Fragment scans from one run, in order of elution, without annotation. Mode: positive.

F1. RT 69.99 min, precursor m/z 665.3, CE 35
#mz	intensity %
455.2	100
646.2	76
473.1	75
647.2	55
293.3	53
629.3	19
292.5	14
628.5	12
465.7	11
511.5	10

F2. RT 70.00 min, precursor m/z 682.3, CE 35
#mz	intensity %
664.3	100
664.9	72
663.5	63
473.1	53
646.8	43
611.3	40
668.0	38
602.9	36
455.5	30
654.9	29

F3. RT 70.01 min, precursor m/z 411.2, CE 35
#mz	intensity %
393.2	100
290.4	17
370.2	12
323.2	9
375.4	7
317.3	6
353.3	6
337.3	6
173.4	5
171.1	4

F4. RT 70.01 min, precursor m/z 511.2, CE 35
#mz	intensity %
319.1	100
301.2	94
493.3	76
492.3	40
349.0	13
425.1	10
337.3	8
450.0	8
409.4	7
465.4	7

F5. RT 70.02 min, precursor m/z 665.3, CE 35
#mz	intensity %
455.1	100
473.0	88
647.3	54
293.1	35
646.2	26
437.1	18
629.3	12
291.0	10
292.1	9
628.5	9

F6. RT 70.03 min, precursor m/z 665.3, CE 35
#mz	intensity %
649.4	100
475.3	58
493.2	28
648.6	26
621.4	21
631.4	18
650.6	13
472.9	9
595.4	7
343.3	6

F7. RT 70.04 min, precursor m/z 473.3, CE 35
#mz	intensity %
455.1	100
222.1	21
293.3	16
299.1	10
456.2	8
457.4	8
165.0	3
223.0	3
294.3	3
379.1	2

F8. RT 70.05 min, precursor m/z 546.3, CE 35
#mz	intensity %
405.3	100
528.3	9
337.1	3
387.3	3
380.2	3
319.3	3
503.3	3
448.5	2
485.4	2
331.4	2

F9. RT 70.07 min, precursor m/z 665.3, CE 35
#mz	intensity %
455.1	100
473.1	99
646.2	62
647.2	60
293.3	43
437.1	27
629.2	25
292.6	20
628.4	11
656.5	11

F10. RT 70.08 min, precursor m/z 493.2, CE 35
#mz	intensity %
301.2	100
475.3	5
300.6	5
319.2	2
465.2	2
474.4	2
163.0	1
433.2	1
265.1	1
448.1	1

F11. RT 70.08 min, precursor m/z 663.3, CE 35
#mz	intensity %
645.3	100
291.2	23
465.3	18
627.2	16
644.5	13
309.2	10
336.9	9
628.2	7
483.2	5
453.1	5

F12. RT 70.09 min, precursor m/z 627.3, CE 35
#mz	intensity %
417.3	100
435.2	58
399.3	11
609.3	10
319.2	7
255.2	5
373.2	4
591.1	3
371.3	3
389.3	3

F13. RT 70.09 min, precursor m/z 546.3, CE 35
#mz	intensity %
405.3	100
528.2	12
337.3	3
387.4	3
319.2	2
485.3	2
380.2	2
503.4	2
289.2	2
210.0	2

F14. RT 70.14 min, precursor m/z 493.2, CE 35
#mz	intensity %
301.1	100
475.4	12
163.0	3
283.1	2
474.3	2
352.3	2
319.3	2
292.2	2
458.3	2
484.2	1

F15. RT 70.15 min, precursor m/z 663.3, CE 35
#mz	intensity %
645.2	100
291.1	19
627.2	16
465.2	15
644.5	11
628.2	7
309.1	6
337.2	6
453.2	5
327.6	5

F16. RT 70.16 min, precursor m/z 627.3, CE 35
#mz	intensity %
417.3	100
435.2	58
399.3	10
609.2	8
319.2	7
373.2	5
255.2	3
389.3	3
371.3	2
237.1	2

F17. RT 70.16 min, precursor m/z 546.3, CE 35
#mz	intensity %
405.3	100
528.3	12
380.2	4
319.3	4
503.3	3
337.2	3
485.4	2
448.3	2
387.2	2
210.0	2

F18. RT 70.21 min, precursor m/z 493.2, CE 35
#mz	intensity %
301.1	100
475.3	8
319.0	2
449.9	2
474.4	2
457.3	2
447.4	1
197.1	1
295.3	1
162.9	1

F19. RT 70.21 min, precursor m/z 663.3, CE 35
#mz	intensity %
645.0	100
628.3	26
627.3	22
291.1	14
309.2	10
337.2	7
470.8	7
586.6	6
465.6	6
607.0	5

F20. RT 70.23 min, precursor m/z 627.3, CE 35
#mz	intensity %
417.2	100
435.2	53
399.3	11
319.2	10
609.2	9
373.3	4
371.2	3
255.1	3
305.2	2
273.2	2

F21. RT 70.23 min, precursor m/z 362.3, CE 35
#mz	intensity %
155.0	100
344.2	72
345.3	21
295.2	17
326.1	14
331.3	12
313.2	12
212.1	10
353.0	9
316.1	8

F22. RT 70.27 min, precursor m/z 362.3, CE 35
#mz	intensity %
155.1	100
344.2	55
295.0	30
352.6	18
345.1	14
326.9	14
316.1	10
313.3	8
172.8	7
212.3	6

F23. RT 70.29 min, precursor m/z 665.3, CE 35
#mz	intensity %
649.3	100
475.3	54
631.5	22
621.5	19
493.3	11
607.4	7
650.4	6
332.2	4
313.1	4
335.0	4

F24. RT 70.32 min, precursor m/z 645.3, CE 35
#mz	intensity %
453.2	100
627.1	79
435.3	63
609.4	21
613.4	18
470.2	10
337.3	10
465.3	9
273.1	8
298.2	8

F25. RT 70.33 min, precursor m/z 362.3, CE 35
#mz	intensity %
155.1	100
344.4	37
295.1	26
173.0	16
345.2	11
316.3	10
299.3	7
353.4	7
265.8	5
210.9	5

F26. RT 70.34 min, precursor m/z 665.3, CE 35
#mz	intensity %
649.2	100
475.4	47
621.4	34
493.2	22
631.3	10
474.5	8
623.4	8
650.2	7
307.1	5
622.3	5

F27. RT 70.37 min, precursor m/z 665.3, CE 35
#mz	intensity %
648.6	100
474.1	72
373.2	55
639.5	53
475.3	52
489.3	48
374.3	41
410.1	40
631.6	38
633.4	37

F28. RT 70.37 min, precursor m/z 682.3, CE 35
#mz	intensity %
664.7	100
663.3	35
585.7	19
473.1	19
499.8	15
665.8	15
293.2	12
682.6	11
510.0	10
379.1	10

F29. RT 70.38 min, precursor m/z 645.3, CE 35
#mz	intensity %
453.2	100
627.4	76
435.3	50
608.8	19
337.4	12
530.9	12
519.0	11
411.7	10
274.1	10
613.3	8

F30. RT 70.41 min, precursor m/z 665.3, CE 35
#mz	intensity %
472.9	100
455.1	96
293.2	51
437.2	28
647.3	28
629.4	27
646.3	18
628.7	15
473.6	9
648.0	6

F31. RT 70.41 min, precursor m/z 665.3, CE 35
#mz	intensity %
648.4	100
657.4	32
534.7	22
233.0	18
490.4	17
294.2	17
649.9	16
524.9	14
455.7	14
474.3	14

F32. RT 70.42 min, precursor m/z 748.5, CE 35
#mz	intensity %
730.4	100
729.7	33
500.1	31
495.3	26
731.5	26
689.2	24
556.2	24
368.8	22
548.2	20
677.3	20

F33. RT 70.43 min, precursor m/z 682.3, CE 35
#mz	intensity %
663.4	100
664.7	89
473.0	55
455.1	40
649.8	29
632.2	20
647.2	19
614.7	18
324.5	15
603.4	15

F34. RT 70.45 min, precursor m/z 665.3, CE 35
#mz	intensity %
455.2	100
473.1	77
629.2	40
293.2	40
437.3	37
647.2	35
646.3	20
472.5	13
630.1	9
336.9	8

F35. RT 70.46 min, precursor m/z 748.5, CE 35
#mz	intensity %
730.4	100
729.3	44
478.4	20
344.3	18
711.1	17
739.4	14
731.2	12
571.5	12
609.3	12
574.4	12

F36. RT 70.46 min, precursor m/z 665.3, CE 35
#mz	intensity %
648.4	100
474.3	52
259.0	35
631.4	35
293.2	30
475.3	26
571.4	24
456.3	23
596.1	22
594.0	22

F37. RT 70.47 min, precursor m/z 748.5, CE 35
#mz	intensity %
730.3	100
731.6	89
360.2	58
609.4	43
628.4	34
447.3	34
245.3	30
607.1	27
468.7	26
598.5	22

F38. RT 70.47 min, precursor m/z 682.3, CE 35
#mz	intensity %
663.7	100
664.6	66
473.2	59
647.0	35
472.5	35
629.1	18
568.6	17
455.4	15
659.9	13
665.3	11

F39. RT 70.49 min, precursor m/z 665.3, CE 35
#mz	intensity %
473.0	100
455.1	89
293.2	47
647.1	30
628.9	30
646.2	24
437.1	13
275.1	10
274.2	6
484.4	5

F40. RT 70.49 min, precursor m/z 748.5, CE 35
#mz	intensity %
730.5	100
729.4	48
711.8	34
609.4	16
344.4	16
555.8	13
549.5	13
463.2	13
360.4	12
666.5	12

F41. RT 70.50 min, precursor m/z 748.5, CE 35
#mz	intensity %
730.3	100
731.4	81
610.3	35
360.0	31
699.9	29
546.6	29
686.5	26
740.0	25
609.1	25
440.5	23

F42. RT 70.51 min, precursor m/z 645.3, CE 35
#mz	intensity %
453.1	100
627.2	92
435.2	88
626.4	34
337.2	23
609.2	23
350.2	21
636.3	20
308.2	17
434.4	15

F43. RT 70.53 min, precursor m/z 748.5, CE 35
#mz	intensity %
731.4	100
730.1	54
387.3	31
360.2	30
609.5	28
495.6	27
704.7	26
714.0	25
398.1	23
610.4	23

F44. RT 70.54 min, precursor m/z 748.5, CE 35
#mz	intensity %
611.1	100
472.3	82
732.4	54
583.4	50
731.2	20
705.3	17
539.5	17
611.7	17
568.5	16
529.4	15

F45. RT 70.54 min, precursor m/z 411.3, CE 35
#mz	intensity %
393.3	100
379.3	65
392.4	41
378.3	40
290.3	26
365.4	24
291.3	21
394.3	14
317.4	13
241.0	12

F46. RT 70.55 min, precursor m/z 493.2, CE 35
#mz	intensity %
302.2	100
301.2	36
475.9	23
476.5	19
458.2	12
405.4	8
353.1	7
297.2	4
434.3	4
334.1	4

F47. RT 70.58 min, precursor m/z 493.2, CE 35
#mz	intensity %
301.2	100
475.5	7
300.6	6
474.5	4
319.1	2
213.2	2
424.3	1
229.4	1
351.3	1
405.4	1

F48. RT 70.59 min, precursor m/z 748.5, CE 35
#mz	intensity %
611.2	100
732.4	55
472.3	30
539.4	24
583.1	24
514.2	23
412.5	14
360.4	13
473.2	10
733.3	10

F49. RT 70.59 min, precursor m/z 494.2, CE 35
#mz	intensity %
302.2	100
476.2	54
301.1	34
353.2	9
406.5	4
163.0	4
322.3	4
162.3	4
434.2	3
435.3	3

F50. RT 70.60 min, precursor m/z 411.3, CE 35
#mz	intensity %
393.4	100
379.4	29
290.2	27
392.7	26
378.1	17
370.2	13
291.2	12
330.7	12
365.2	8
311.2	7

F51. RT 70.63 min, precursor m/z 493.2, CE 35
#mz	intensity %
301.1	100
475.3	6
474.3	2
163.0	1

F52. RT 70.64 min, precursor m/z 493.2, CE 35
#mz	intensity %
302.2	100
301.1	30
476.0	26
353.2	5
397.1	4
375.4	4
450.1	3
435.3	2
477.3	2
379.5	2

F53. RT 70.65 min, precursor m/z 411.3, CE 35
#mz	intensity %
393.1	100
379.4	37
290.3	28
323.2	23
378.4	21
351.2	18
325.2	16
267.2	12
392.3	12
375.3	11

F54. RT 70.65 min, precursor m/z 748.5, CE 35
#mz	intensity %
611.2	100
732.3	57
472.3	52
582.8	22
583.5	18
733.5	15
360.4	14
398.3	12
731.4	11
660.4	11

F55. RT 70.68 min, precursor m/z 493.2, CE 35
#mz	intensity %
301.0	100
475.2	4
474.3	3
163.0	3
319.2	3
457.4	1
336.9	1
283.3	1
449.3	1

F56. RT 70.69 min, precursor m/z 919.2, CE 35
#mz	intensity %
757.0	100
303.1	60
465.1	22
901.6	2
627.1	2
611.0	1
900.6	1

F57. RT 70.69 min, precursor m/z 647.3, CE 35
#mz	intensity %
629.2	100
455.3	62
611.4	47
437.1	36
337.1	15
467.2	14
566.1	12
602.6	11
615.1	11
596.5	10

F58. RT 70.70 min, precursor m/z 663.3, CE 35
#mz	intensity %
645.2	100
644.4	90
584.5	46
628.4	26
585.9	25
598.8	24
471.3	23
292.3	19
453.1	18
267.2	17

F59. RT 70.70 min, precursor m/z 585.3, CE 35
#mz	intensity %
567.2	100
359.2	39
393.2	16
549.2	15
341.3	11
585.4	11
439.1	9
298.4	8
499.0	8
441.9	8

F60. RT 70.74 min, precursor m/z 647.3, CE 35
#mz	intensity %
629.2	100
437.3	54
455.2	47
611.3	25
531.4	6
448.9	5
552.1	5
293.1	5
337.2	5
497.4	4

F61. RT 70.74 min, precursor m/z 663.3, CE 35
#mz	intensity %
645.2	100
644.5	75
584.4	52
337.2	32
585.3	18
291.4	15
587.2	14
453.2	10
294.2	9
627.2	8

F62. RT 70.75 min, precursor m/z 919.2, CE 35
#mz	intensity %
757.0	100
303.1	65
465.0	16
901.5	3
779.5	2
627.0	2
530.4	1

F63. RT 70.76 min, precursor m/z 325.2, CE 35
#mz	intensity %
307.1	100
269.2	40
268.1	36
289.2	23
271.2	3
279.1	2
109.0	2
211.0	2
212.0	1
247.2	1

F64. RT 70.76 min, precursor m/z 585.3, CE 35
#mz	intensity %
566.5	100
567.5	78
341.4	31
393.5	23
251.1	22
397.2	22
233.2	16
409.2	15
479.6	14
260.4	13

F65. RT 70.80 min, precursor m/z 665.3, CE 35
#mz	intensity %
649.1	100
648.2	85
474.1	71
456.2	45
646.6	44
441.5	42
630.4	32
493.2	28
525.3	26
371.0	22

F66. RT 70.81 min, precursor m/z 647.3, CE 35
#mz	intensity %
629.4	100
437.2	86
455.3	85
611.3	35
630.6	15
337.3	13
425.5	8
589.4	8
419.4	7
489.2	7

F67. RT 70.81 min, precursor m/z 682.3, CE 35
#mz	intensity %
473.0	100
664.5	97
665.2	92
646.2	68
645.3	62
536.2	50
454.8	48
585.5	48
647.2	46
663.6	39

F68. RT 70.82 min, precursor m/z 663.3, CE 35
#mz	intensity %
644.5	100
645.2	77
584.5	41
585.6	32
470.8	28
617.2	28
337.2	23
607.2	21
464.9	21
291.0	21

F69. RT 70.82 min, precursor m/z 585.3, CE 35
#mz	intensity %
567.1	100
568.0	46
341.3	38
566.3	33
362.9	32
549.4	27
358.9	26
556.6	24
569.7	21
511.2	19

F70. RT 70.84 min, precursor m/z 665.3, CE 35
#mz	intensity %
455.2	100
646.7	90
473.2	79
647.4	70
629.4	52
293.2	28
608.3	12
561.1	12
437.3	11
571.3	11

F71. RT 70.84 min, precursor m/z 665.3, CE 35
#mz	intensity %
648.2	100
649.3	56
456.3	29
474.3	24
472.9	18
496.6	17
455.5	16
630.7	15
567.1	14
383.2	13

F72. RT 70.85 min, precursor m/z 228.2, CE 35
#mz	intensity %
193.1	100
211.1	66
175.1	58
210.2	45
109.0	5
96.9	5
95.0	4
151.1	4
147.1	3
133.0	3

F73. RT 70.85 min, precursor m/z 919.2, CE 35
#mz	intensity %
757.0	100
303.1	69
465.1	18
779.8	2
900.5	2
429.4	1
627.0	1

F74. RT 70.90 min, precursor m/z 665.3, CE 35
#mz	intensity %
455.0	100
647.1	85
473.1	73
646.2	59
293.2	29
437.1	28
629.5	20
493.4	19
648.1	13
269.1	12

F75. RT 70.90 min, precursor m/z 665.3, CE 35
#mz	intensity %
648.4	100
630.4	40
474.3	21
621.3	15
569.3	15
493.0	14
649.3	14
388.4	13
647.4	12
538.4	10

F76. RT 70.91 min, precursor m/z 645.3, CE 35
#mz	intensity %
627.2	100
435.2	47
453.2	46
609.3	16
587.5	15
411.2	13
585.7	11
613.4	10
629.3	9
465.1	9

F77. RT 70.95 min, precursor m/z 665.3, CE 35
#mz	intensity %
646.7	100
455.2	93
647.8	65
473.1	63
293.3	51
319.2	39
383.1	18
633.2	15
441.2	15
629.1	15

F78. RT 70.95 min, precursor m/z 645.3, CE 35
#mz	intensity %
627.3	100
453.1	75
435.2	45
626.5	23
609.2	20
410.6	14
622.2	11
411.4	11
287.3	10
263.0	7

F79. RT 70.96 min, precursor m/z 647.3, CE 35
#mz	intensity %
630.2	100
438.3	48
456.1	46
612.2	45
437.2	23
455.3	19
395.5	16
312.4	15
337.2	15
468.3	13

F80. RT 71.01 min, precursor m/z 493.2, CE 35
#mz	intensity %
302.2	100
301.1	45
476.2	12
260.1	7
475.5	5
433.3	3
376.3	2
164.0	2
333.3	1
279.5	1

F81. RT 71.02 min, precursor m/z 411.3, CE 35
#mz	intensity %
393.1	100
375.3	12
367.5	11
255.3	10
365.5	9
317.0	9
353.3	9
213.1	7
349.0	7
192.0	6

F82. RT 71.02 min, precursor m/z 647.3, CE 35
#mz	intensity %
438.2	100
630.4	85
455.5	46
612.3	42
456.3	22
627.6	18
647.5	15
437.1	14
602.6	12
428.4	12

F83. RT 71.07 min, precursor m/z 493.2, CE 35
#mz	intensity %
301.1	100
162.9	4
475.4	3

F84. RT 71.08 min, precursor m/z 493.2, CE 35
#mz	intensity %
302.2	100
301.2	45
476.1	15
260.1	5
433.2	3
163.0	3
353.0	2
477.4	2
450.4	2
405.4	2

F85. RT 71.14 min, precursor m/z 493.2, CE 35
#mz	intensity %
301.1	100
475.1	3
163.0	2
435.4	1

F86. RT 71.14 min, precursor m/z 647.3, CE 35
#mz	intensity %
437.3	100
629.1	83
455.1	63
611.3	24
413.1	5
602.3	4
355.1	4
419.2	4
573.1	3
460.7	3

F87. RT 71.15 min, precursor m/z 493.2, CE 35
#mz	intensity %
302.1	100
301.1	39
476.3	10
260.0	5
433.3	3
480.4	3
163.1	2
475.5	2
330.3	2
376.3	2

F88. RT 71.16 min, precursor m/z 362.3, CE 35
#mz	intensity %
172.9	100
344.3	42
295.1	37
155.0	29
312.9	28
332.0	21
345.1	19
303.5	17
334.2	16
326.0	15

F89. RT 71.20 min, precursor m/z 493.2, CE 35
#mz	intensity %
301.1	100
475.3	3
162.9	2
474.6	1
319.1	1

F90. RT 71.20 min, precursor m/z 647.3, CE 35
#mz	intensity %
629.2	100
437.3	76
455.2	73
611.3	16
537.9	8
615.0	6
223.2	6
527.1	5
434.7	4
275.3	4

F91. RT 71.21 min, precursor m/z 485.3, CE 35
#mz	intensity %
290.3	100
467.2	69
331.2	35
245.4	24
397.3	20
427.4	17
361.1	16
375.4	15
337.2	14
453.4	14

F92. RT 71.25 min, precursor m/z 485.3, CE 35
#mz	intensity %
290.3	100
467.6	26
466.9	23
471.4	21
485.1	20
148.5	18
354.1	18
453.3	17
450.0	17
421.0	16

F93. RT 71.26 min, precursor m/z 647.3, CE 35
#mz	intensity %
437.2	100
629.2	79
455.2	50
611.3	27
419.4	8
559.4	7
307.5	6
445.1	6
275.3	6
579.3	5

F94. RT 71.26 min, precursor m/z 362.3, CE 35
#mz	intensity %
172.9	100
295.1	57
344.4	56
313.1	26
332.0	22
155.1	21
345.4	16
137.5	15
223.3	14
305.4	13

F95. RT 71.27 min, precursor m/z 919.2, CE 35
#mz	intensity %
757.1	100
303.0	61
465.1	25
900.5	3
627.1	2
753.2	1

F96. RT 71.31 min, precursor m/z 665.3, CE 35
#mz	intensity %
647.4	100
455.1	85
473.3	31
591.4	23
605.9	23
629.2	20
293.1	19
645.3	19
655.5	13
621.5	13

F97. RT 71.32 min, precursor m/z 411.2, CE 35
#mz	intensity %
290.3	100
291.3	40
393.3	24
392.5	8
369.5	4
327.5	3
292.6	2
284.0	2
317.4	2
335.4	2

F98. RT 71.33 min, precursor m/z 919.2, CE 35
#mz	intensity %
757.2	100
303.0	76
465.2	19
756.6	17
900.7	3
901.5	2
595.1	2
626.5	1
579.4	1
773.1	1

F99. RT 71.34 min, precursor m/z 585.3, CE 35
#mz	intensity %
403.3	100
567.3	69
404.3	67
566.5	54
335.3	34
341.4	33
359.3	31
402.2	31
249.1	30
541.4	28

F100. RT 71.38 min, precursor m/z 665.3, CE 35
#mz	intensity %
647.3	100
473.1	73
455.4	42
646.6	33
575.4	31
437.3	31
293.3	24
483.5	23
656.1	21
630.8	21

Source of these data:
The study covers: Daucus carota, Capsicum annuum, Malus pumila, Brassica oleracea var. italica
Instrument: LTQ-FT (Thermo Fisher Scientific)
This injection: tissue: fruit; organism: Solanum melongena; isolate: KDRI2022_SE62_KP006
Data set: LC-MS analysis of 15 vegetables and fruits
